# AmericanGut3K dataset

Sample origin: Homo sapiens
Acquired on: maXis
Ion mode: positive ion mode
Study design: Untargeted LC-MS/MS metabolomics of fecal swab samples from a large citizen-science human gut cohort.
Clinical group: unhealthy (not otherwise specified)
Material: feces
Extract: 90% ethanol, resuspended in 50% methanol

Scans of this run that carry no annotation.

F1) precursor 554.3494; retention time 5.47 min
> (133.0869, 1056)
> (136.0343, 1122)
> (152.0780, 1155)
> (162.0557, 3530)
> (168.0370, 1188)
> (180.0641, 6997)
> (181.0676, 1650)
> (213.1671, 1453)
> (224.0955, 990)
> (228.9852, 1254)
> (250.1643, 1221)
> (283.1864, 1122)
> (341.2563, 1155)
> (515.3802, 1023)
> (533.3093, 1320)
> (551.3114, 8120)
> (552.3141, 4819)
> (554.3447, 10000)

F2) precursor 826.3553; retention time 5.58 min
> (209.1332, 555)
> (726.3162, 521)
> (729.3376, 467)
> (736.3077, 568)
> (737.3272, 575)
> (738.3070, 446)
> (754.3104, 1636)
> (755.3123, 879)
> (772.3214, 1785)
> (773.3237, 649)
> (790.3423, 2042)
> (791.3306, 1414)
> (792.3549, 439)
> (808.3488, 8403)
> (809.3463, 4692)
> (810.3529, 1542)
> (824.3351, 588)
> (826.3578, 10000)

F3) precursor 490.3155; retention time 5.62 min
> (196.0602, 577)
> (242.1167, 691)
> (277.0068, 708)
> (354.2449, 2976)
> (372.2528, 10000)
> (373.2552, 2981)
> (383.1550, 839)
> (401.1685, 2056)
> (402.1721, 708)
> (419.1801, 3411)
> (420.1783, 1022)
> (437.1859, 1211)
> (442.1936, 1222)
> (460.2065, 583)
> (472.3018, 834)
> (490.3192, 2034)

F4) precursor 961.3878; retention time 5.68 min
> (418.0690, 640)
> (490.1379, 610)
> (737.3300, 539)
> (853.3198, 1036)
> (882.3878, 782)
> (890.3492, 782)
> (905.3289, 833)
> (907.3599, 1748)
> (908.3380, 640)
> (923.3699, 579)
> (925.3659, 2286)
> (926.3870, 1382)
> (927.3566, 1016)
> (943.3813, 5835)
> (944.3770, 1779)
> (945.3788, 986)
> (959.3580, 945)
> (961.3885, 10000)

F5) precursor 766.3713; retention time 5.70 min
> (249.0396, 1158)
> (271.2012, 1025)
> (325.2210, 1604)
> (326.2242, 1381)
> (332.9328, 1113)
> (379.1740, 2115)
> (433.1958, 1025)
> (447.3177, 1158)
> (587.2773, 1537)
> (644.4380, 1069)
> (712.3478, 1693)
> (730.3630, 1581)
> (731.3533, 1960)
> (741.3943, 1047)
> (748.3579, 1960)
> (749.3577, 1247)
> (764.5356, 1069)
> (766.3635, 10000)

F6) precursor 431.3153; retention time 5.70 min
> (81.0678, 4031)
> (93.0701, 2090)
> (95.0840, 5942)
> (107.0840, 2209)
> (121.0995, 4209)
> (123.1206, 2299)
> (135.1141, 3643)
> (177.1638, 10000)
> (235.2055, 3611)
> (237.1822, 5195)
> (295.2248, 3730)
> (297.2034, 6538)
> (355.2484, 4507)
> (357.2245, 9849)
> (411.2948, 2299)
> (413.3086, 2717)
> (429.3020, 3762)
> (431.3199, 5015)

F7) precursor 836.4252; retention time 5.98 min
> (117.0693, 2500)
> (197.1242, 1620)
> (213.1724, 1477)
> (239.1810, 1847)
> (279.2104, 10000)
> (280.2119, 2443)
> (339.2315, 6421)
> (399.2537, 4346)
> (459.2817, 2898)
> (519.2927, 1989)
> (737.5145, 1875)
> (757.3960, 1932)
> (759.3790, 5059)
> (760.3876, 3806)
> (779.3625, 1790)
> (781.3615, 4460)
> (834.0121, 1790)
> (836.4334, 5312)

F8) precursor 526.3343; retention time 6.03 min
> (133.0840, 1841)
> (147.1152, 1747)
> (148.1161, 1617)
> (187.1445, 2286)
> (203.1805, 5353)
> (291.0393, 2993)
> (309.0508, 7733)
> (327.0620, 1784)
> (336.2695, 3105)
> (341.3026, 1914)
> (354.2787, 3812)
> (405.2234, 3848)
> (465.2459, 2397)
> (507.3216, 10000)
> (508.3214, 3031)
> (523.2776, 2324)
> (524.2902, 3365)
> (526.3399, 3216)

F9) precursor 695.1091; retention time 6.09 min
> (87.0414, 2615)
> (89.0581, 8618)
> (133.0847, 10000)
> (155.0977, 1724)
> (165.0891, 1937)
> (177.1121, 3699)
> (255.2092, 3818)
> (291.2304, 2937)
> (315.2315, 2095)
> (397.2351, 2289)
> (517.2814, 2651)
> (577.2977, 2864)
> (615.3387, 3364)
> (637.3169, 3391)
> (638.3224, 1742)
> (693.1260, 3792)
> (693.4597, 3040)
> (695.1102, 5859)

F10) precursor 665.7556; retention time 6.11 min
> (85.0991, 1982)
> (89.0580, 6816)
> (117.0904, 1561)
> (133.0847, 10000)
> (166.0886, 1520)
> (177.1094, 5435)
> (221.1370, 2217)
> (243.1496, 1447)
> (247.2043, 2306)
> (291.2326, 1737)
> (658.0963, 2139)
> (658.4328, 2654)
> (658.7684, 1586)
> (659.7482, 2139)
> (660.0800, 3088)
> (663.7678, 3789)
> (664.1066, 3481)
> (665.7578, 8789)

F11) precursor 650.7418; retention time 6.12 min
> (85.0986, 2244)
> (87.0423, 1582)
> (89.0572, 6562)
> (121.0623, 3196)
> (124.0784, 2524)
> (127.1446, 2325)
> (133.0839, 10000)
> (155.0969, 1672)
> (177.1095, 5537)
> (221.1344, 3074)
> (247.2031, 4146)
> (291.2264, 2549)
> (407.2000, 1592)
> (643.4149, 1548)
> (643.7514, 1677)
> (645.3954, 1710)
> (649.0903, 3330)
> (650.7407, 6172)

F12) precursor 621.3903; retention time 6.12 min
> (85.0988, 1896)
> (87.0422, 2212)
> (89.0577, 9233)
> (102.0663, 1478)
> (121.0633, 2803)
> (124.0791, 2031)
> (127.1457, 1805)
> (133.0838, 10000)
> (147.0776, 1449)
> (177.1090, 5220)
> (199.1251, 1444)
> (221.1361, 2832)
> (247.2030, 3506)
> (291.2275, 3240)
> (614.4009, 1467)
> (615.7163, 1993)
> (616.0448, 1630)
> (621.3925, 2908)

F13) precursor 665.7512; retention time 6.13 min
> (85.0992, 1838)
> (87.0422, 3455)
> (89.0574, 7134)
> (121.0631, 3074)
> (124.0788, 2059)
> (131.0701, 1769)
> (133.0838, 10000)
> (177.1091, 6055)
> (221.1361, 3057)
> (247.2016, 3467)
> (265.1633, 1537)
> (291.2269, 2991)
> (451.2289, 1633)
> (658.0891, 1595)
> (658.4235, 1617)
> (663.7672, 2937)
> (664.1017, 3057)
> (665.7483, 3645)

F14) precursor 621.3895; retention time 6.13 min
> (85.0985, 3071)
> (89.0573, 7041)
> (121.0617, 2830)
> (124.0789, 1923)
> (133.0831, 10000)
> (165.0886, 1610)
> (175.0930, 1660)
> (177.1093, 6919)
> (188.1006, 1525)
> (199.1220, 1658)
> (221.1348, 2157)
> (247.2024, 2067)
> (291.2276, 2729)
> (614.3963, 2319)
> (615.7162, 3428)
> (616.0475, 2632)
> (619.7377, 1790)
> (621.3906, 5127)

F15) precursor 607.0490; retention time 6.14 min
> (85.0982, 3054)
> (87.0416, 1704)
> (89.0575, 9224)
> (102.0651, 1653)
> (121.0628, 2959)
> (124.0784, 1453)
> (133.0836, 10000)
> (165.0877, 1752)
> (166.0882, 1512)
> (177.1094, 5488)
> (221.1346, 3096)
> (243.1502, 1682)
> (247.2026, 3486)
> (291.2285, 2654)
> (599.3913, 1730)
> (601.0394, 1981)
> (601.3723, 1714)
> (607.0477, 3511)

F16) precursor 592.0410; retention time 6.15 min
> (85.0991, 2739)
> (87.0427, 2468)
> (89.0576, 10000)
> (121.0633, 1577)
> (127.1462, 1957)
> (133.0838, 9224)
> (155.0969, 1862)
> (165.0894, 1936)
> (166.0876, 1608)
> (177.1104, 7324)
> (199.1241, 1893)
> (221.1356, 3179)
> (247.2027, 2761)
> (291.2288, 3210)
> (585.0516, 1534)
> (586.3663, 2710)
> (586.6980, 1698)
> (592.0394, 3840)

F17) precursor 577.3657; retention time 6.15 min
> (85.0992, 2649)
> (87.0417, 2070)
> (89.0577, 8169)
> (102.0666, 1648)
> (121.0624, 3262)
> (124.0788, 2094)
> (127.1468, 1802)
> (133.0840, 10000)
> (155.0976, 1445)
> (165.0895, 2208)
> (177.1104, 5645)
> (199.1216, 1439)
> (221.1348, 2471)
> (243.1484, 1418)
> (247.2033, 3870)
> (291.2285, 2549)
> (571.6941, 1324)
> (577.3643, 1958)

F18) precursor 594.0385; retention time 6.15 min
> (85.0997, 2559)
> (87.0422, 1538)
> (89.0576, 9604)
> (121.0627, 3010)
> (124.0797, 1538)
> (133.0838, 10000)
> (144.0746, 1974)
> (155.0973, 1604)
> (177.1089, 5229)
> (188.1023, 1296)
> (221.1362, 2310)
> (247.2033, 2642)
> (291.2281, 1915)
> (451.2262, 1508)
> (586.3662, 1836)
> (586.6993, 1617)
> (592.0422, 3557)
> (592.3812, 2008)

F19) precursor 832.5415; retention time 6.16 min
> (85.0986, 821)
> (87.0418, 1055)
> (89.0577, 3340)
> (121.0636, 1501)
> (124.0790, 695)
> (131.0683, 644)
> (133.0842, 4502)
> (144.0759, 992)
> (147.0791, 734)
> (166.0893, 1033)
> (177.1096, 2023)
> (221.1366, 934)
> (247.2031, 2517)
> (248.2048, 1105)
> (291.2302, 2163)
> (824.0272, 989)
> (824.5240, 809)
> (832.5412, 10000)

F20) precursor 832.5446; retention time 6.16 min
> (85.0984, 522)
> (89.0588, 3689)
> (121.0634, 717)
> (133.0843, 6265)
> (135.0797, 522)
> (175.0964, 771)
> (177.1101, 1313)
> (221.1340, 734)
> (247.2040, 2388)
> (248.2073, 547)
> (291.2305, 1967)
> (335.2586, 582)
> (407.2042, 571)
> (451.2272, 588)
> (824.0356, 851)
> (824.5204, 699)
> (826.5102, 568)
> (832.5445, 10000)

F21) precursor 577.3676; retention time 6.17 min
> (85.0995, 2356)
> (89.0581, 9634)
> (102.0660, 1639)
> (121.0637, 4578)
> (124.0799, 1659)
> (127.1474, 2262)
> (133.0841, 10000)
> (146.0953, 1586)
> (165.0888, 1973)
> (166.0896, 2441)
> (177.1113, 6704)
> (188.1023, 1549)
> (221.1378, 2756)
> (247.2027, 3340)
> (291.2304, 3599)
> (451.2226, 1855)
> (571.6880, 1504)
> (577.3699, 2267)

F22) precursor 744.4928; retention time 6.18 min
> (87.0425, 1014)
> (89.0581, 3330)
> (121.0632, 931)
> (124.0806, 591)
> (133.0844, 3508)
> (144.0760, 972)
> (147.0782, 706)
> (177.1108, 2089)
> (221.1404, 518)
> (247.2048, 2192)
> (291.2301, 1283)
> (407.2026, 639)
> (451.2294, 568)
> (735.9821, 1656)
> (736.4757, 1217)
> (736.9805, 764)
> (738.4639, 722)
> (744.4942, 10000)

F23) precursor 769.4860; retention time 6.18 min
> (85.0996, 918)
> (87.0422, 1182)
> (89.0585, 5557)
> (121.0639, 1580)
> (131.0693, 853)
> (133.0849, 5838)
> (144.0763, 833)
> (165.0907, 1226)
> (177.1109, 3244)
> (221.1393, 1300)
> (247.2045, 3098)
> (291.2301, 3020)
> (757.9948, 1240)
> (758.4980, 1524)
> (766.5069, 9433)
> (767.0091, 10000)
> (767.5120, 6202)
> (769.4847, 8247)

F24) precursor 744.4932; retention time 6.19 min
> (85.0999, 368)
> (87.0413, 430)
> (89.0586, 1985)
> (121.0642, 567)
> (131.0677, 381)
> (133.0856, 2369)
> (165.0901, 374)
> (177.1113, 1205)
> (221.1397, 538)
> (247.2048, 1781)
> (265.1620, 331)
> (291.2318, 1018)
> (735.9795, 1462)
> (736.4810, 1332)
> (736.9870, 681)
> (738.4627, 733)
> (738.9586, 600)
> (744.4952, 10000)

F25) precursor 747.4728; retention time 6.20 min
> (87.0427, 1315)
> (89.0581, 5973)
> (121.0635, 1416)
> (133.0851, 5889)
> (147.0798, 1086)
> (165.0891, 1349)
> (177.1104, 3295)
> (221.1380, 1627)
> (247.2052, 3342)
> (291.2307, 2759)
> (451.2305, 1021)
> (735.9789, 1999)
> (736.4811, 1257)
> (738.4595, 1004)
> (744.4939, 8538)
> (744.9962, 10000)
> (745.4959, 4298)
> (747.4731, 7772)

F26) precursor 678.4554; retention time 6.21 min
> (85.0997, 889)
> (87.0426, 883)
> (89.0587, 4197)
> (121.0636, 1614)
> (124.0773, 754)
> (131.0680, 811)
> (133.0848, 5913)
> (165.0907, 739)
> (177.1122, 2551)
> (247.2043, 2333)
> (291.2326, 2869)
> (451.2283, 915)
> (495.2531, 797)
> (669.9414, 3801)
> (670.4452, 2034)
> (670.9416, 1130)
> (672.4242, 1157)
> (678.4554, 10000)

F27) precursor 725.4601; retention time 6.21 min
> (87.0425, 1253)
> (89.0582, 4358)
> (121.0639, 1783)
> (133.0849, 6489)
> (165.0897, 1358)
> (177.1106, 3563)
> (221.1384, 1503)
> (247.2039, 3526)
> (291.2315, 2625)
> (407.2037, 1231)
> (451.2297, 994)
> (713.9664, 2031)
> (714.4642, 1858)
> (714.9711, 1167)
> (722.4814, 9007)
> (722.9834, 10000)
> (723.4849, 4310)
> (725.4634, 7698)

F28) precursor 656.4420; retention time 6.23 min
> (87.0419, 583)
> (89.0585, 1750)
> (121.0632, 784)
> (133.0855, 2717)
> (165.0906, 714)
> (177.1121, 1025)
> (247.2054, 1421)
> (291.2318, 1038)
> (605.3023, 4182)
> (606.3063, 1536)
> (623.3120, 3647)
> (624.3147, 1417)
> (641.3224, 10000)
> (642.3281, 3423)
> (647.9289, 1818)
> (648.4315, 1604)
> (650.4083, 535)
> (656.4423, 4160)

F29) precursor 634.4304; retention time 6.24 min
> (85.0997, 911)
> (87.0429, 1499)
> (89.0585, 5664)
> (121.0639, 1969)
> (133.0841, 5298)
> (147.0801, 988)
> (177.1112, 2820)
> (221.1357, 1304)
> (247.2052, 3577)
> (291.2314, 2949)
> (495.2659, 931)
> (562.8420, 1069)
> (625.9139, 4666)
> (626.4163, 2786)
> (626.9216, 1758)
> (628.3912, 2390)
> (628.8921, 1235)
> (634.4266, 10000)

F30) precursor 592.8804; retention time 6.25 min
> (85.0995, 1246)
> (89.0583, 7983)
> (121.0624, 3337)
> (133.0851, 10000)
> (147.0793, 1566)
> (177.1120, 5142)
> (221.1393, 2754)
> (247.2046, 4099)
> (291.2325, 2590)
> (518.8210, 1938)
> (581.8860, 4707)
> (582.3926, 3689)
> (582.8931, 1230)
> (584.3663, 3577)
> (584.8708, 2537)
> (590.4008, 6670)
> (590.9039, 3022)
> (592.8795, 9922)

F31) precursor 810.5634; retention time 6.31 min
> (87.0419, 436)
> (89.0580, 1573)
> (121.0637, 346)
> (133.0857, 2445)
> (134.0876, 328)
> (147.0776, 508)
> (163.1102, 374)
> (165.0924, 636)
> (177.1112, 1010)
> (221.1398, 623)
> (247.2047, 2603)
> (248.2088, 346)
> (291.2304, 2227)
> (494.3213, 439)
> (730.4067, 297)
> (751.3853, 297)
> (793.5368, 557)
> (810.5560, 10000)

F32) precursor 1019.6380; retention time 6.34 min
> (136.0387, 575)
> (236.0917, 489)
> (339.2682, 733)
> (492.3098, 7153)
> (493.3141, 2296)
> (494.3257, 2031)
> (495.3285, 525)
> (510.3204, 10000)
> (511.3263, 3635)
> (512.3370, 1448)
> (1019.6363, 1267)

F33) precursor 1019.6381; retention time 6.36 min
> (177.1259, 471)
> (236.0898, 602)
> (339.2679, 580)
> (348.2538, 406)
> (492.3103, 6016)
> (493.3159, 2257)
> (494.3245, 1494)
> (510.3217, 10000)
> (511.3235, 2808)
> (512.3335, 1416)
> (1019.6406, 1176)

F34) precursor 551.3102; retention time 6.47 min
> (133.0844, 420)
> (231.2098, 694)
> (351.2510, 271)
> (373.2339, 348)
> (411.2737, 492)
> (433.2546, 435)
> (471.2974, 681)
> (472.2962, 516)
> (487.2970, 708)
> (493.2754, 728)
> (515.2906, 4478)
> (516.2950, 1732)
> (517.2931, 325)
> (533.3013, 4636)
> (534.3054, 2036)
> (535.3064, 375)
> (548.4062, 247)
> (551.3115, 10000)

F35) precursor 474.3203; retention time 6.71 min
> (132.0432, 490)
> (160.0391, 1042)
> (178.0496, 3489)
> (179.0537, 868)
> (196.0599, 10000)
> (197.0616, 1393)
> (233.2255, 576)
> (251.0463, 1118)
> (307.1081, 962)
> (364.1730, 417)
> (419.2373, 722)
> (474.3220, 2191)

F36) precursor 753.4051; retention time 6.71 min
> (89.0527, 427)
> (185.1275, 441)
> (252.1620, 468)
> (291.2388, 685)
> (453.2996, 1182)
> (454.2991, 454)
> (513.3239, 734)
> (573.3383, 1259)
> (631.3854, 504)
> (633.3614, 1343)
> (634.3740, 532)
> (691.4006, 615)
> (693.3757, 2126)
> (694.3826, 714)
> (749.4192, 441)
> (751.4315, 2761)
> (751.5133, 2258)
> (753.4026, 10000)

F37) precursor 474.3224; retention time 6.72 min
> (132.0429, 463)
> (160.0384, 1265)
> (178.0492, 3096)
> (196.0598, 10000)
> (197.0635, 712)
> (363.1713, 472)
> (419.2348, 419)
> (474.3211, 1910)

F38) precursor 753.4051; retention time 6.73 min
> (133.0836, 893)
> (193.1186, 493)
> (247.2107, 480)
> (311.2766, 493)
> (453.3022, 773)
> (513.3174, 1093)
> (514.3225, 553)
> (573.3361, 1106)
> (631.3756, 473)
> (633.3586, 846)
> (634.3716, 526)
> (691.4082, 520)
> (693.3832, 2832)
> (694.3952, 1359)
> (695.3881, 566)
> (751.4230, 2917)
> (751.5277, 2119)
> (753.4025, 10000)

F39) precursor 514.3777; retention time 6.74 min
> (89.0591, 10000)
> (117.0895, 4695)
> (133.0841, 7925)
> (177.1128, 7314)
> (183.2102, 2245)
> (199.1280, 2449)
> (210.1134, 3640)
> (221.1350, 3606)
> (265.1623, 2551)
> (271.2610, 2551)
> (276.1539, 2517)
> (295.6893, 2788)
> (315.2954, 2347)
> (363.1730, 2449)
> (406.2538, 2891)
> (417.2413, 2688)
> (505.8667, 6260)
> (508.3420, 5918)

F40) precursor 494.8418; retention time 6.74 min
> (89.0581, 10000)
> (133.0847, 7093)
> (177.1102, 8480)
> (188.1046, 2304)
> (199.1215, 2027)
> (251.0425, 2557)
> (363.1717, 3179)
> (384.2379, 3708)
> (392.7395, 2258)
> (393.2464, 2166)
> (395.2285, 3594)
> (395.7274, 3319)
> (435.2744, 2396)
> (475.2910, 2004)
> (483.8469, 3524)
> (486.3357, 3664)
> (493.3134, 5760)
> (494.8432, 3638)

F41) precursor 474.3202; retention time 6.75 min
> (132.0434, 497)
> (160.0379, 988)
> (178.0488, 2340)
> (196.0592, 10000)
> (197.0619, 816)
> (419.2336, 527)
> (474.3222, 2383)

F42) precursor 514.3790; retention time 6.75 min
> (89.0595, 10000)
> (124.0821, 2800)
> (133.0847, 5874)
> (144.0717, 2108)
> (161.1183, 1989)
> (177.1088, 3162)
> (188.0983, 1837)
> (221.1359, 2800)
> (307.1051, 2500)
> (309.1867, 1898)
> (406.2494, 2048)
> (406.7632, 2048)
> (417.2434, 1958)
> (419.1709, 1837)
> (505.8614, 7046)
> (506.3620, 4849)
> (508.3431, 4458)
> (508.8387, 1958)

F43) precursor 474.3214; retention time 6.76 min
> (89.0582, 512)
> (160.0386, 786)
> (178.0492, 1938)
> (196.0591, 10000)
> (197.0628, 961)
> (363.1710, 493)
> (419.2353, 533)
> (474.3222, 2162)

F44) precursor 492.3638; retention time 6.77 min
> (89.0578, 6953)
> (95.0857, 2903)
> (123.1143, 2422)
> (133.0854, 10000)
> (155.1012, 2401)
> (177.1112, 3757)
> (221.1381, 2673)
> (233.2233, 5972)
> (353.2661, 2275)
> (363.1689, 2505)
> (375.2477, 3279)
> (384.2370, 3987)
> (413.2874, 3174)
> (433.2942, 3174)
> (435.2649, 2505)
> (475.2938, 3633)
> (483.8434, 2651)
> (486.3293, 4385)

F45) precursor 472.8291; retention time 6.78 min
> (89.0594, 1235)
> (132.0435, 422)
> (133.0854, 1261)
> (134.0598, 438)
> (160.0369, 1415)
> (177.1136, 662)
> (178.0498, 2496)
> (188.1029, 497)
> (196.0598, 10000)
> (197.0618, 792)
> (210.1193, 433)
> (251.0466, 415)
> (307.1094, 699)
> (363.1714, 969)
> (373.2082, 760)
> (419.2342, 781)
> (461.8461, 413)
> (464.3145, 897)

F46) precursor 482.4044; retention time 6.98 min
> (85.0997, 953)
> (89.0571, 2009)
> (133.0839, 2639)
> (134.0866, 451)
> (177.1121, 1348)
> (195.1213, 458)
> (271.2599, 731)
> (283.1737, 1296)
> (465.3780, 10000)
> (466.3809, 3159)
> (467.3797, 814)
> (482.4045, 5098)

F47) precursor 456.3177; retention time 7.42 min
> (89.0594, 10000)
> (111.0718, 3943)
> (133.0823, 8076)
> (168.1040, 4807)
> (171.0174, 3174)
> (177.1160, 4614)
> (179.1150, 3943)
> (217.1942, 2981)
> (232.1271, 7402)
> (265.1532, 3076)
> (287.1721, 3174)
> (293.2192, 2981)
> (313.2625, 3269)
> (340.2067, 5479)
> (351.2035, 4905)
> (422.3516, 3076)
> (433.8254, 3943)
> (454.2956, 3076)

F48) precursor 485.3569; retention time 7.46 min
> (89.0585, 1980)
> (125.1285, 1141)
> (133.0865, 1006)
> (157.1172, 1343)
> (206.1411, 1946)
> (208.1368, 973)
> (210.1159, 939)
> (212.1245, 1074)
> (221.1402, 906)
> (243.2289, 1006)
> (313.2636, 1074)
> (336.3313, 1410)
> (373.4398, 1443)
> (427.3639, 906)
> (467.3411, 1107)
> (478.7764, 973)
> (483.3227, 1141)
> (485.3613, 10000)

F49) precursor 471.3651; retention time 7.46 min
> (114.1346, 604)
> (177.1122, 628)
> (189.0749, 555)
> (279.0295, 773)
> (284.8170, 531)
> (314.2275, 652)
> (331.1857, 604)
> (333.1803, 483)
> (351.1940, 507)
> (351.2521, 555)
> (353.2264, 942)
> (375.9262, 580)
> (408.0096, 507)
> (408.4825, 507)
> (421.1172, 459)
> (425.2888, 411)
> (469.3144, 1401)
> (471.3630, 10000)

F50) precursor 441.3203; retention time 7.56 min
> (109.1003, 349)
> (123.1145, 236)
> (146.9030, 277)
> (288.0740, 256)
> (336.3266, 256)
> (349.8000, 318)
> (379.1997, 185)
> (383.3166, 195)
> (401.1395, 164)
> (424.2139, 308)
> (438.4923, 164)
> (439.3349, 256)
> (441.3200, 10000)

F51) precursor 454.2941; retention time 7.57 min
> (133.0836, 3735)
> (157.0969, 2856)
> (195.1253, 3186)
> (242.1577, 3516)
> (243.1203, 2417)
> (258.1427, 2637)
> (284.2696, 2417)
> (313.2706, 2527)
> (316.9759, 4504)
> (353.0610, 3076)
> (372.2535, 9888)
> (373.2502, 3625)
> (373.9813, 2307)
> (385.2607, 3186)
> (392.2838, 3076)
> (419.3926, 2307)
> (452.3009, 2307)
> (454.2931, 10000)

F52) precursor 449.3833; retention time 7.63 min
> (85.0991, 1903)
> (89.0584, 7676)
> (98.9830, 1581)
> (133.0837, 3904)
> (155.1812, 1064)
> (183.1758, 2323)
> (191.0453, 1000)
> (203.0352, 1064)
> (239.1508, 6030)
> (267.1700, 1032)
> (282.1689, 1064)
> (283.2655, 10000)
> (284.2674, 1774)
> (299.2928, 1259)
> (347.9423, 1032)
> (391.3316, 1064)
> (433.3260, 1807)
> (447.2755, 2032)

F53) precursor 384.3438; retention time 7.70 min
> (100.0779, 1198)
> (107.0844, 928)
> (111.1152, 749)
> (125.1302, 808)
> (128.1023, 779)
> (140.9590, 749)
> (144.0615, 838)
> (209.1821, 719)
> (301.1815, 989)
> (305.1684, 659)
> (321.3163, 1977)
> (338.1929, 1079)
> (338.3410, 10000)
> (339.0952, 808)
> (339.3434, 959)
> (340.3452, 749)
> (341.2019, 779)
> (367.3363, 689)

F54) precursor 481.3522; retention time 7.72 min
> (99.0716, 588)
> (113.0611, 679)
> (128.1069, 905)
> (165.0885, 565)
> (179.9474, 475)
> (204.9301, 883)
> (243.2879, 634)
> (267.0400, 453)
> (283.2543, 611)
> (284.1751, 453)
> (297.1571, 385)
> (331.7702, 385)
> (332.3797, 407)
> (443.1640, 634)
> (464.3623, 385)
> (479.2485, 407)
> (479.3355, 520)
> (481.3488, 10000)

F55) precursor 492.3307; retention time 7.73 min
> (98.9827, 2332)
> (132.0416, 3032)
> (134.0603, 1450)
> (155.8955, 855)
> (160.0379, 2512)
> (165.0872, 2098)
> (178.0492, 3574)
> (178.1242, 984)
> (196.0625, 907)
> (201.1722, 1140)
> (238.0694, 10000)
> (249.0898, 881)
> (283.2615, 984)
> (286.1540, 933)
> (373.2125, 881)
> (409.3112, 881)
> (486.3517, 1321)
> (492.3357, 3550)

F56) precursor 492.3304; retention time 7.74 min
> (99.0787, 994)
> (122.0267, 938)
> (134.0574, 3608)
> (160.0378, 5796)
> (165.0346, 881)
> (165.0906, 1505)
> (177.0599, 1250)
> (178.0495, 4717)
> (179.0512, 767)
> (196.0585, 1278)
> (199.1214, 1080)
> (238.0720, 10000)
> (239.0692, 2301)
> (283.2524, 852)
> (304.1582, 824)
> (371.7312, 1051)
> (488.8483, 1335)
> (492.3267, 5059)

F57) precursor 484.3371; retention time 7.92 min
> (89.0568, 10000)
> (101.0918, 4238)
> (146.0923, 4746)
> (175.1313, 4915)
> (188.0934, 4067)
> (207.0997, 4915)
> (233.1740, 4238)
> (257.2478, 5762)
> (272.1922, 5425)
> (279.2356, 5254)
> (291.2747, 4575)
> (311.2957, 8135)
> (312.2996, 5591)
> (389.3189, 4238)
> (455.2933, 4915)
> (464.3947, 4067)
> (465.3874, 4238)
> (481.3533, 6948)

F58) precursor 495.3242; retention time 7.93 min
> (89.0575, 1327)
> (103.0729, 856)
> (115.0915, 973)
> (173.1546, 944)
> (203.1733, 1239)
> (223.0941, 826)
> (262.2099, 885)
> (272.1965, 1003)
> (311.2961, 10000)
> (312.2939, 1121)
> (327.1523, 826)
> (351.1988, 1327)
> (375.2354, 826)
> (377.2121, 1210)
> (453.2909, 1062)
> (455.0109, 944)
> (479.4340, 885)
> (495.3193, 8495)

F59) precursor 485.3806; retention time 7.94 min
> (109.0630, 447)
> (115.1113, 417)
> (118.0951, 540)
> (173.1525, 725)
> (185.1287, 555)
> (207.0977, 417)
> (231.2033, 432)
> (281.7162, 417)
> (283.1120, 447)
> (311.2048, 617)
> (311.2933, 710)
> (312.3066, 463)
> (313.2679, 447)
> (377.2644, 617)
> (449.2591, 386)
> (464.2823, 525)
> (465.4581, 463)
> (485.3769, 10000)

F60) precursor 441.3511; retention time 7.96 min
> (97.0628, 474)
> (115.0551, 435)
> (160.0398, 435)
> (165.1623, 568)
> (192.0276, 511)
> (201.1425, 379)
> (320.1807, 606)
> (324.8132, 474)
> (369.2599, 417)
> (384.2012, 530)
> (405.3514, 435)
> (407.9481, 398)
> (427.3491, 417)
> (438.5096, 871)
> (439.1284, 417)
> (439.2246, 663)
> (439.5115, 1307)
> (441.3575, 10000)
